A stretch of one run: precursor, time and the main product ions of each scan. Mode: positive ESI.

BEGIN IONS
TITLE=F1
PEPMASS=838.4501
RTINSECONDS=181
230.098 352
245.113 134
252.120 139
337.214 634
365.211 705
366.213 163
594.324 999
595.327 339
609.340 267
838.449 783
END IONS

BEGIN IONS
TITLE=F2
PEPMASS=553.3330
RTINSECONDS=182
70.030 46
126.028 38
155.095 36
195.094 41
200.121 217
228.118 58
229.138 834
230.142 124
326.197 999
327.200 202
END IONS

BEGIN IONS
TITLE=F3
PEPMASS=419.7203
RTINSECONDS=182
70.030 318
155.058 677
183.129 434
213.069 231
217.116 362
230.097 999
245.113 284
252.119 266
337.214 497
399.196 226
END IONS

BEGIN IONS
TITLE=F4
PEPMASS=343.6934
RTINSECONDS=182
70.030 557
112.059 242
155.059 209
169.086 502
186.115 196
197.085 475
214.113 999
217.116 222
229.138 622
311.172 210
END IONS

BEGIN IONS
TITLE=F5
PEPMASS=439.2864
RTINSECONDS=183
70.030 196
86.064 140
116.042 189
183.129 999
184.132 138
211.126 787
212.129 118
229.138 224
324.217 84
326.197 111
END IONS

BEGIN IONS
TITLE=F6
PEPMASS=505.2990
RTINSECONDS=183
70.030 148
86.064 76
136.050 366
137.053 35
183.129 73
229.138 999
230.141 157
249.145 134
END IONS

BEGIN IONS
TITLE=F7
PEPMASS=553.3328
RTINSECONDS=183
70.030 99
126.028 66
195.093 78
200.121 222
229.138 820
230.142 107
263.125 760
326.197 999
327.201 197
360.183 736
END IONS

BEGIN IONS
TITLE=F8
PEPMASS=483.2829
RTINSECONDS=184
70.030 144
86.064 64
183.129 180
211.127 197
215.121 999
216.125 144
308.187 132
316.175 57
391.227 79
409.237 89
END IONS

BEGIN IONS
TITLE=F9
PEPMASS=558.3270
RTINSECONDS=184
70.030 89
126.028 56
171.128 78
195.094 54
199.125 45
263.125 999
264.128 189
360.183 931
361.186 247
END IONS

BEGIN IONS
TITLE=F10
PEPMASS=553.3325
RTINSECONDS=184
70.030 89
126.028 72
171.128 82
195.094 84
200.120 124
229.138 467
263.125 999
326.197 548
327.200 121
360.183 943
END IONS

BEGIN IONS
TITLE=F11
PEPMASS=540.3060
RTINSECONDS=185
70.030 91
86.064 80
155.095 104
200.120 474
201.105 116
215.121 999
216.124 113
308.186 129
409.237 105
537.301 107
END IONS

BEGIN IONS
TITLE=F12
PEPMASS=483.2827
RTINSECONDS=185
70.030 151
86.064 67
183.129 199
211.127 224
215.122 999
216.124 156
308.186 160
316.176 72
391.226 78
409.238 95
END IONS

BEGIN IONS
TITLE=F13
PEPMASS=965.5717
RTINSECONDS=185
183.129 97
211.127 111
308.186 104
638.351 85
650.388 110
733.427 82
751.437 359
752.439 147
852.487 164
965.571 999
END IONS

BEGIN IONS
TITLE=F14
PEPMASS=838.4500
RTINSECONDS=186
183.129 99
230.097 268
252.121 103
337.214 513
365.210 492
366.213 111
594.324 745
595.327 252
609.339 187
838.449 999
END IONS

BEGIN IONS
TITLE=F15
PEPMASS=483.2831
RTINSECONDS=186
70.030 140
86.064 76
183.129 203
195.094 56
211.127 207
215.122 999
216.125 151
308.186 129
391.229 68
409.239 85
END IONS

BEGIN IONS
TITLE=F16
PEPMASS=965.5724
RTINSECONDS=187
183.129 81
211.126 121
308.186 109
638.351 76
650.387 108
733.426 91
751.438 359
752.439 145
852.487 178
965.571 999
END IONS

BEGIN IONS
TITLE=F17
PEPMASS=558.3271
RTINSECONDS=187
70.030 90
126.028 62
171.128 78
195.093 56
199.125 47
229.138 33
263.125 999
264.129 185
360.183 918
361.186 252
END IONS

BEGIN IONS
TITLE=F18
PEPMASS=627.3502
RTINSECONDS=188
155.058 248
217.116 214
229.138 931
230.142 142
245.113 173
286.164 414
383.222 999
384.225 260
530.296 92
627.350 156
END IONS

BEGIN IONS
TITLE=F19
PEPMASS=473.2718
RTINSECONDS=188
70.030 183
120.053 90
183.129 56
217.116 360
218.119 71
229.138 999
230.141 168
245.113 78
376.215 44
END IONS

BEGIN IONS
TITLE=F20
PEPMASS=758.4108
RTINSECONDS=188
199.089 85
217.116 173
227.086 265
245.113 127
268.152 99
344.173 999
345.176 192
588.302 337
589.305 134
758.411 80
END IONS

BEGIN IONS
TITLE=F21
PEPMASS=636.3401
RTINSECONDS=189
120.053 153
136.050 101
233.112 999
233.148 144
234.116 157
261.109 629
261.146 145
262.113 123
279.121 183
376.179 285
END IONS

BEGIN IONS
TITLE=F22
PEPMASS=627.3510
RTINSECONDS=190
155.058 283
217.116 304
229.138 999
230.141 124
245.113 220
286.164 438
360.183 109
383.222 968
384.225 235
627.349 173
END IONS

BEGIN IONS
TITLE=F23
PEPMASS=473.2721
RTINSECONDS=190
70.029 212
116.042 66
120.053 224
183.128 211
211.126 86
217.116 388
218.120 78
229.138 999
230.141 159
245.113 137
END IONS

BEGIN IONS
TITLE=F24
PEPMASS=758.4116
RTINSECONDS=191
199.089 95
217.116 196
227.086 291
245.113 135
268.152 103
344.173 999
345.176 191
491.247 71
588.302 281
589.305 113
END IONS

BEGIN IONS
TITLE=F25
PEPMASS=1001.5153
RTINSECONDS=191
230.097 113
337.214 146
365.211 186
594.324 366
595.328 112
741.396 66
744.409 55
772.406 136
773.409 63
1001.514 999
END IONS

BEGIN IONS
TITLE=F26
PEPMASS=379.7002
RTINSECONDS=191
70.030 416
120.053 285
143.094 266
171.091 261
199.089 349
217.116 999
227.086 410
245.113 524
268.152 273
344.174 228
END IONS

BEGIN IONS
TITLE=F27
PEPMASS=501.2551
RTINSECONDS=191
70.030 211
116.042 210
136.050 205
155.058 214
183.129 203
213.070 254
229.138 214
230.097 999
231.100 171
337.214 255
END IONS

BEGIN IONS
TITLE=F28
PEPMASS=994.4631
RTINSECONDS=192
233.113 328
261.110 700
376.179 999
377.182 228
489.267 201
505.202 266
506.187 253
618.288 361
619.275 485
994.460 220
END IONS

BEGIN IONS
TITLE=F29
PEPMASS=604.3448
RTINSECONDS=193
166.039 999
183.129 649
211.126 645
229.138 199
249.120 175
251.135 251
261.120 174
279.132 639
326.197 321
376.190 240
END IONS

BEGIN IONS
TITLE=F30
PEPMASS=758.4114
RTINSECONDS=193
199.089 116
217.116 197
227.086 320
229.138 155
245.113 161
344.172 999
345.176 179
588.302 328
756.405 133
758.413 137
END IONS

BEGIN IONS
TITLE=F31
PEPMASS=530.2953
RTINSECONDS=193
70.030 137
120.053 104
127.060 362
155.058 488
156.062 50
183.129 52
217.116 54
229.138 999
230.141 150
284.126 79
END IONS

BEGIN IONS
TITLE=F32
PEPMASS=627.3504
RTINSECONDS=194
155.058 294
217.116 220
229.138 999
230.142 127
245.114 163
286.164 382
383.221 865
384.225 224
624.033 99
627.350 240
END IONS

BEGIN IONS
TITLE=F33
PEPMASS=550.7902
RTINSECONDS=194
136.050 186
155.058 123
183.129 138
213.069 147
217.116 129
230.097 999
231.100 127
235.128 177
337.214 366
365.210 261
END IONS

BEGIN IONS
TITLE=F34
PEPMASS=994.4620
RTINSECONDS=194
229.139 219
233.113 299
244.114 260
261.109 662
326.198 285
376.179 999
377.181 190
506.189 258
619.274 404
799.437 471
END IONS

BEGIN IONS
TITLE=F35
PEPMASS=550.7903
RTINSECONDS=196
136.050 203
155.058 136
183.129 144
213.070 136
217.116 134
230.097 999
231.100 128
235.128 172
337.214 358
365.210 259
END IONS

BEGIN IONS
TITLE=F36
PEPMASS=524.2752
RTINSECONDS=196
70.030 185
169.111 156
171.128 550
197.109 196
229.138 290
376.676 286
377.177 167
425.203 999
425.705 635
426.206 154
END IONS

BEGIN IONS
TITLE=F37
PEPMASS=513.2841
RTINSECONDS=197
70.030 117
120.053 120
171.128 290
217.116 140
245.099 999
246.103 136
342.173 268
427.265 144
455.261 304
472.288 143
END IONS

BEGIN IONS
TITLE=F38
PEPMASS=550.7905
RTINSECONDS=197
136.050 213
155.058 141
183.129 162
213.069 144
217.117 143
230.097 999
231.099 129
235.128 173
337.214 380
365.211 252
END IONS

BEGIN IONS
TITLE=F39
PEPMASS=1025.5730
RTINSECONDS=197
455.261 139
583.323 391
584.324 136
682.393 122
781.464 413
782.464 199
827.433 999
828.435 485
829.435 137
1025.572 502
END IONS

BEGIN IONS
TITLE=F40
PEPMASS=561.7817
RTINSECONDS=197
70.030 246
136.050 999
217.116 691
230.097 320
235.128 729
245.113 235
263.125 600
360.183 540
361.187 428
430.710 277
END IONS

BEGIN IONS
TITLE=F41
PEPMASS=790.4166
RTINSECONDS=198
120.053 103
155.058 126
229.138 659
233.113 185
261.110 213
286.164 289
383.222 999
384.225 229
530.295 166
790.417 792
END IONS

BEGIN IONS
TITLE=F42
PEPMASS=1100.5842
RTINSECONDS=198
230.097 152
337.215 306
365.211 517
594.324 999
595.317 481
609.339 171
838.451 353
839.448 223
871.475 205
1100.584 766
END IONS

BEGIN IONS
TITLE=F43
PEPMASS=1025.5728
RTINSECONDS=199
455.261 186
583.324 449
682.394 524
683.396 205
781.463 372
782.465 189
827.434 909
828.434 473
829.439 180
1025.573 999
END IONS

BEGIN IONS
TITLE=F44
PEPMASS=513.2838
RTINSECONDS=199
70.030 388
116.043 235
120.053 215
171.128 316
217.116 229
227.086 259
245.099 999
283.116 833
342.172 335
455.260 447
END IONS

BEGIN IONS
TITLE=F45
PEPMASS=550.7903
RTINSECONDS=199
70.030 302
136.050 414
183.129 336
217.117 293
230.097 999
231.081 946
235.128 320
245.105 368
337.214 648
365.210 466
END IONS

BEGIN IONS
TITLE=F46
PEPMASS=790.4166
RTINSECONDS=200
120.054 112
155.058 141
229.139 698
233.112 205
261.109 234
286.164 310
383.222 999
384.225 212
530.295 144
790.416 746
END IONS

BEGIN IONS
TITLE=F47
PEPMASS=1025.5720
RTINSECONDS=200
455.262 191
583.322 505
584.326 180
682.395 692
683.397 249
781.465 299
782.468 186
827.434 830
828.434 460
1025.572 999
END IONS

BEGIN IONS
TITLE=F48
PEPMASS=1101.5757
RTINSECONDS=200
230.096 252
337.214 460
365.210 741
594.325 947
595.311 999
596.312 255
609.341 284
838.448 302
839.442 397
1101.573 880
END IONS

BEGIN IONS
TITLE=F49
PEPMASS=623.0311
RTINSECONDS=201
331.944 119
393.964 218
413.971 129
415.967 125
455.983 173
475.990 208
477.985 380
540.004 981
558.015 299
623.032 999
END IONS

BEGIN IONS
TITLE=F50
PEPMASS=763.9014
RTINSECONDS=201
147.052 139
217.116 55
244.114 999
245.116 173
263.125 51
337.215 92
365.210 109
609.338 52
656.326 133
657.328 51
END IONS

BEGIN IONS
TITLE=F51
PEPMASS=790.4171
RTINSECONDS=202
120.053 191
229.139 855
233.113 204
244.114 290
261.109 254
286.165 277
383.222 999
384.226 259
530.295 198
790.415 753
END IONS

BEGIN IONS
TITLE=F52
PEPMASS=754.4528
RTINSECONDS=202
169.111 107
197.109 234
229.138 127
263.124 256
296.185 339
297.189 91
360.183 999
361.187 282
395.260 118
754.458 258
END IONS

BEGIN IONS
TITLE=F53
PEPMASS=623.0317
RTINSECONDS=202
331.944 113
393.964 215
413.971 131
415.967 134
455.983 176
475.990 218
477.985 361
540.004 999
558.016 327
623.032 927
END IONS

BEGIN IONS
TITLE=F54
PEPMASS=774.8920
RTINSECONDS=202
217.115 368
229.137 229
235.128 264
244.114 999
245.114 367
263.125 314
521.761 399
522.263 245
643.822 280
644.324 266
END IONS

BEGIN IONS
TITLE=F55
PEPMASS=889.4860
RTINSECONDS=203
217.116 95
229.139 273
245.114 97
263.125 82
286.164 111
383.222 999
384.225 212
627.350 350
628.353 143
889.485 220
END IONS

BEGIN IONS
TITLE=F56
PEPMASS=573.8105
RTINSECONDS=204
70.030 116
171.128 378
199.125 141
217.117 64
425.205 80
426.212 317
426.713 161
474.739 999
475.241 641
475.742 193
END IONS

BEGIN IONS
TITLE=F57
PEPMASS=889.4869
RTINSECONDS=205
217.116 100
229.139 283
245.114 102
263.126 86
286.164 125
383.222 999
384.225 214
627.350 343
628.354 140
889.486 199
END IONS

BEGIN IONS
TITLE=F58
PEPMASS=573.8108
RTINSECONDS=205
70.030 107
171.128 372
199.125 142
217.116 61
425.204 86
426.212 266
426.714 144
474.740 999
475.241 684
475.742 190
END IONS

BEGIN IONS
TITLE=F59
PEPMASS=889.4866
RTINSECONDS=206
217.116 115
229.139 329
245.114 112
263.125 101
286.164 134
383.222 999
384.225 222
627.351 313
628.354 134
889.485 174
END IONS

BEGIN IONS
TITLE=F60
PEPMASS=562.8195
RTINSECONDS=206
171.128 781
199.089 590
199.125 320
227.087 761
229.102 244
245.112 296
342.172 479
344.173 999
455.262 643
472.289 308
END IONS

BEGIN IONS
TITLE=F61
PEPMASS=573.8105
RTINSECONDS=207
70.029 254
116.042 190
171.128 423
197.072 468
217.117 254
229.138 999
426.212 305
474.740 850
475.240 643
475.738 203
END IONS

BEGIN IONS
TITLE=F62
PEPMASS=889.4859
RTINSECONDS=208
217.116 116
229.138 372
245.113 127
263.125 101
286.163 147
383.222 999
384.224 208
627.350 291
628.353 124
889.485 178
END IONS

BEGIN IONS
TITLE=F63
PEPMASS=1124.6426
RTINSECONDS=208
344.172 150
455.260 117
583.322 380
584.323 164
781.463 510
782.466 241
926.502 999
927.505 539
928.507 205
1124.642 461
END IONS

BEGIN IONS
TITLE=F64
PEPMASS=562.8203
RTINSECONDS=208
70.030 390
171.127 824
199.089 665
227.086 937
229.101 430
230.098 368
245.112 556
342.172 532
344.172 999
455.262 636
END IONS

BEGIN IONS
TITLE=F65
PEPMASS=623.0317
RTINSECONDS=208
229.138 307
393.964 215
413.971 143
415.966 132
455.983 192
475.990 198
477.986 349
540.004 999
558.016 331
623.031 988
END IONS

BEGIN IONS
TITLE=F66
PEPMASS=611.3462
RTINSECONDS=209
70.030 125
116.043 158
197.109 171
229.138 147
245.098 999
246.101 131
296.186 196
342.171 119
455.261 122
583.321 191
END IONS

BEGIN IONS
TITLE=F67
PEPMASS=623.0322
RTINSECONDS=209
229.138 174
393.964 228
413.970 153
415.966 150
455.983 209
475.990 236
477.986 392
540.004 999
558.015 336
623.031 852
END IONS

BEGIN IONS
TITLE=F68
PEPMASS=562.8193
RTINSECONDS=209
171.127 881
199.089 558
227.086 587
229.138 777
230.097 464
245.113 408
326.197 500
342.172 451
344.172 999
455.261 676
END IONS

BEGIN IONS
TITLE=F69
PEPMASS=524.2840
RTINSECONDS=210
70.029 306
169.054 639
181.077 536
215.122 895
225.122 512
266.115 399
282.147 757
310.144 999
395.221 604
411.196 396
END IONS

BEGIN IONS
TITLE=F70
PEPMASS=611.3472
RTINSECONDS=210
171.127 306
199.125 522
227.086 384
229.138 375
245.099 999
259.142 448
287.139 338
344.172 479
583.324 526
608.304 588
END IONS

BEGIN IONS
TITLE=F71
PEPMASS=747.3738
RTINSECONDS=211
70.030 74
86.064 73
233.113 999
234.115 157
261.109 434
262.112 86
279.122 99
372.184 93
376.179 282
469.240 141
END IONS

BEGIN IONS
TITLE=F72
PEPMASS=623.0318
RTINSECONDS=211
331.944 114
393.964 188
413.971 129
415.967 135
455.983 199
475.991 222
477.986 371
540.004 999
558.015 305
623.032 986
END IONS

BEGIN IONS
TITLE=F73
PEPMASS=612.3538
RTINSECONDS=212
171.127 525
199.088 370
199.125 916
227.086 569
245.100 499
259.141 377
344.173 999
455.260 391
583.324 563
584.325 314
END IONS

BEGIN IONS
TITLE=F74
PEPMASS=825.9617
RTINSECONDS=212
227.086 299
230.098 199
296.185 184
344.173 999
345.176 195
583.323 403
626.350 149
707.410 223
725.421 448
726.424 187
END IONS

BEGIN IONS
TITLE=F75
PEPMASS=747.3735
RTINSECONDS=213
70.030 115
169.111 113
211.126 111
229.138 179
233.112 999
234.116 163
261.110 452
372.185 104
376.179 238
469.240 119
END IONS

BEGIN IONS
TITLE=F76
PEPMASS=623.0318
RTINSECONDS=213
331.945 104
393.963 225
413.970 124
415.966 129
455.983 172
475.990 198
477.986 370
540.004 999
558.015 328
623.031 920
END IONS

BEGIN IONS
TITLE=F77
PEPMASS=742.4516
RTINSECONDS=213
155.058 256
169.112 716
183.129 439
211.127 563
229.138 999
233.112 363
338.125 367
409.202 305
437.197 415
441.303 327
END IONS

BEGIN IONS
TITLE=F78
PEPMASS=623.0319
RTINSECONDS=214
331.944 120
393.965 245
413.971 155
415.966 137
455.984 219
475.990 255
477.986 396
540.004 999
558.015 353
623.032 874
END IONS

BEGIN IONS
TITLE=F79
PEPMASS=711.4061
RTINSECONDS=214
199.089 242
227.086 438
229.102 143
229.138 185
326.197 133
344.173 999
345.174 174
397.237 270
496.310 242
583.322 346
END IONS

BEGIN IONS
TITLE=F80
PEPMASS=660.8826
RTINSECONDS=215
169.112 151
197.109 252
199.089 310
227.086 493
229.101 162
296.185 373
344.173 999
345.175 206
395.259 149
583.321 297
END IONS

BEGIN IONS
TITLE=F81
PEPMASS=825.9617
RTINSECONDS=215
183.126 295
229.138 722
230.098 564
244.114 798
245.108 322
326.198 729
344.173 999
360.184 376
583.325 384
707.410 314
END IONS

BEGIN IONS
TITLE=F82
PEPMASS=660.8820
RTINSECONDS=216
197.110 321
199.089 258
227.086 530
229.137 288
230.099 171
296.186 444
344.172 999
345.176 211
455.259 175
583.323 342
END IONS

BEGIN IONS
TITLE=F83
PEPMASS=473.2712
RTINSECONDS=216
70.030 151
118.037 282
174.106 930
215.101 565
215.120 511
231.133 999
232.135 198
259.129 415
360.184 392
361.185 116
END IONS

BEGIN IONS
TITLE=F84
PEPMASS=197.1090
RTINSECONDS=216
70.030 337
72.047 145
98.029 379
100.047 111
124.085 584
141.114 277
153.044 208
154.050 999
169.112 426
197.110 332
END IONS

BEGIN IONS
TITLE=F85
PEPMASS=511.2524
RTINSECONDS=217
70.030 44
130.039 135
227.101 999
228.105 202
229.138 104
255.098 926
256.101 195
283.095 209
284.098 55
END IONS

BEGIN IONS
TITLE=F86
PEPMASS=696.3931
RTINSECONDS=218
70.030 190
200.121 372
211.127 161
229.138 373
245.099 999
326.196 204
342.170 224
455.260 202
583.323 418
584.322 167
END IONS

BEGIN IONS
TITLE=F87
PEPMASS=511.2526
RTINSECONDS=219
70.030 43
130.039 150
227.101 999
228.105 160
229.138 87
255.098 804
256.101 171
283.096 163
284.098 37
END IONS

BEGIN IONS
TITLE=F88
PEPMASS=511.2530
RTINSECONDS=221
130.039 165
227.101 999
228.105 242
252.134 109
255.098 663
256.102 183
267.075 158
268.059 248
283.096 173
335.140 181
END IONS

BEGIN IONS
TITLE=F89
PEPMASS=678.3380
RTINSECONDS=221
183.129 488
211.126 460
229.138 105
258.048 190
325.131 999
326.134 211
326.198 214
353.128 465
354.129 119
450.182 84
END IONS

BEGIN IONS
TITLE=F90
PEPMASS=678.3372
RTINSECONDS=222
116.043 95
183.129 486
211.126 449
258.048 194
325.131 999
326.134 189
326.197 201
353.127 456
354.131 118
450.182 98
END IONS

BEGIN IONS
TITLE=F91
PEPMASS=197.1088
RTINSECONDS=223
70.030 502
72.046 121
98.029 778
100.046 144
124.085 447
127.060 82
153.041 191
154.050 999
169.111 425
197.109 353
END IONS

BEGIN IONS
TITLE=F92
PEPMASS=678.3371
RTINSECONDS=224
183.128 543
211.126 472
229.138 107
258.050 167
325.131 999
326.132 201
326.197 189
353.126 489
354.128 92
450.182 105
END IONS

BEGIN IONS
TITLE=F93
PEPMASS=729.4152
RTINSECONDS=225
199.090 261
200.120 496
227.086 600
229.136 372
326.195 343
344.172 999
455.260 279
583.323 557
584.330 405
622.029 391
END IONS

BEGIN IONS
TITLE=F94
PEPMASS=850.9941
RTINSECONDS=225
169.112 539
183.128 245
211.126 304
231.154 706
338.125 447
409.201 427
437.198 999
438.201 252
441.302 464
550.285 440
END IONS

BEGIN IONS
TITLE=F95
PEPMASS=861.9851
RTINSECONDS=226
169.111 29
229.139 44
231.156 34
344.173 29
437.197 48
473.274 58
741.945 48
812.456 28
812.949 28
861.984 999
END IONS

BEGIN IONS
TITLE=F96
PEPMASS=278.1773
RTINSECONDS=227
91.022 446
105.040 511
117.042 644
155.062 393
179.064 371
191.066 999
205.082 573
218.091 724
233.116 918
278.177 473
END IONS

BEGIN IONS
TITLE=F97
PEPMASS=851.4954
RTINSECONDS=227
169.112 573
183.129 236
211.126 370
231.153 556
338.127 375
409.201 533
437.197 999
438.202 243
441.306 389
550.283 423
END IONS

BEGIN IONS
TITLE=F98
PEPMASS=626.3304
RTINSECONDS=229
183.129 502
206.038 135
211.126 441
273.121 999
274.124 171
301.118 567
326.197 144
398.176 183
623.032 826
624.035 196
END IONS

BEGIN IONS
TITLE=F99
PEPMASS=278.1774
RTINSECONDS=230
91.022 498
105.040 574
117.042 662
155.062 391
179.064 380
191.066 999
203.067 336
205.082 564
218.092 682
233.116 706
END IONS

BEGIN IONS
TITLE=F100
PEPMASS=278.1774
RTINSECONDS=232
91.023 494
105.040 517
117.042 666
155.062 416
191.066 999
203.067 392
204.074 356
205.083 583
218.092 579
233.116 653
END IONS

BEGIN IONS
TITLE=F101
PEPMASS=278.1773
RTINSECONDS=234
91.023 458
105.040 767
117.041 627
155.062 433
179.065 356
191.066 999
205.082 775
218.092 715
233.116 945
278.178 515
END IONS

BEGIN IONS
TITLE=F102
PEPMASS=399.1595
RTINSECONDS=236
167.038 97
185.051 292
186.054 38
195.034 49
213.047 179
214.052 35
248.103 167
266.115 999
267.119 172
END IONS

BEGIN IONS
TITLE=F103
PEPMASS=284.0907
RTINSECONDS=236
130.976 131
140.025 69
148.989 67
167.038 886
168.043 100
185.051 999
186.054 115
195.037 67
213.047 192
238.081 233
END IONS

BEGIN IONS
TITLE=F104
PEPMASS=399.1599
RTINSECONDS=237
167.038 101
185.050 258
186.055 52
195.036 50
213.049 200
214.051 34
248.102 132
266.115 999
267.118 176
294.112 35
END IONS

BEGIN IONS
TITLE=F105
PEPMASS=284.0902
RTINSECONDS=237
130.975 95
140.024 71
148.988 85
167.039 780
168.041 106
185.051 999
186.054 83
195.035 81
213.048 239
238.081 209
END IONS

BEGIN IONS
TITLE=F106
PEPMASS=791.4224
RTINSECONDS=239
171.041 999
183.128 172
211.125 115
229.138 589
325.131 453
326.134 120
326.198 102
353.126 414
354.134 120
439.285 107
END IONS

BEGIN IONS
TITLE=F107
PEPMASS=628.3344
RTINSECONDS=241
116.042 155
183.129 733
188.027 165
206.038 244
211.126 533
273.121 999
274.123 152
301.119 673
326.197 150
398.175 157
END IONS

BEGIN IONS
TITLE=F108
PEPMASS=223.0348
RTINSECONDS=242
130.975 384
166.999 116
190.981 547
192.975 111
196.956 117
207.013 814
208.014 206
208.993 999
209.991 117
210.991 114
END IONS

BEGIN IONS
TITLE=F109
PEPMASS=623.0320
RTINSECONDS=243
331.944 136
393.964 251
413.971 142
415.966 139
455.984 213
475.990 252
477.986 392
540.004 999
558.015 344
623.032 909
END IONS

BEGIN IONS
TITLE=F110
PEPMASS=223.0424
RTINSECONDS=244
98.945 94
130.976 62
150.999 75
169.013 108
190.982 542
191.981 75
207.014 759
208.994 999
209.994 156
210.989 118
END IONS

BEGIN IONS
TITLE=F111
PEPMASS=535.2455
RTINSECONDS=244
504.226 46
513.233 99
513.734 62
517.235 37
521.246 60
521.745 41
526.240 156
526.740 130
527.238 59
535.245 999
END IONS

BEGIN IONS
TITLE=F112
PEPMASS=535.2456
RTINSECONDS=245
504.224 44
513.231 102
513.731 60
520.239 45
521.247 85
521.748 51
526.239 186
526.740 173
527.238 66
535.245 999
END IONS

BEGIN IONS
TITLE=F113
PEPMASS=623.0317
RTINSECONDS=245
331.944 116
393.964 213
413.971 131
415.967 119
455.983 178
475.991 211
477.985 395
540.004 999
558.014 298
623.032 940
END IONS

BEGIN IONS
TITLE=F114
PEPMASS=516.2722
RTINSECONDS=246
70.030 127
87.023 141
136.051 953
184.185 999
199.089 193
209.173 141
227.086 369
278.103 246
314.125 127
397.164 127
END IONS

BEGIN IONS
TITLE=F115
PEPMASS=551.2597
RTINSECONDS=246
147.052 72
185.052 58
213.049 77
244.114 97
264.098 35
280.132 999
281.135 233
308.128 255
309.131 63
END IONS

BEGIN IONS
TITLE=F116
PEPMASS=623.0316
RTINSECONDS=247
331.944 122
393.964 241
413.970 150
415.967 147
455.983 186
475.989 226
477.985 402
540.004 999
558.016 329
623.032 890
END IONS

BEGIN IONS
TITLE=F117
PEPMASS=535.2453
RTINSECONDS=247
504.225 84
504.724 48
513.232 150
513.736 103
521.248 70
521.745 62
526.241 191
526.741 143
527.236 71
535.246 999
END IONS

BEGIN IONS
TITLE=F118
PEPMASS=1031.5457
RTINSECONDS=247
227.084 152
995.523 142
996.512 282
997.502 451
998.502 279
1013.537 279
1014.522 746
1015.522 394
1016.529 198
1031.545 999
END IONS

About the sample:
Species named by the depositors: Skin microbe isolates
MS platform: impact HD
Preparation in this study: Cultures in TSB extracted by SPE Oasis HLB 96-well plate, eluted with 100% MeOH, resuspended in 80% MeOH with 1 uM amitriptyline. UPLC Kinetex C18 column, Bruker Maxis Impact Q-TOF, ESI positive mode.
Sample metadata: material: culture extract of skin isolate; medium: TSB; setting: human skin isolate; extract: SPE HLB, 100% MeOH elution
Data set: Human Skin Microbiome Isolates
Accession: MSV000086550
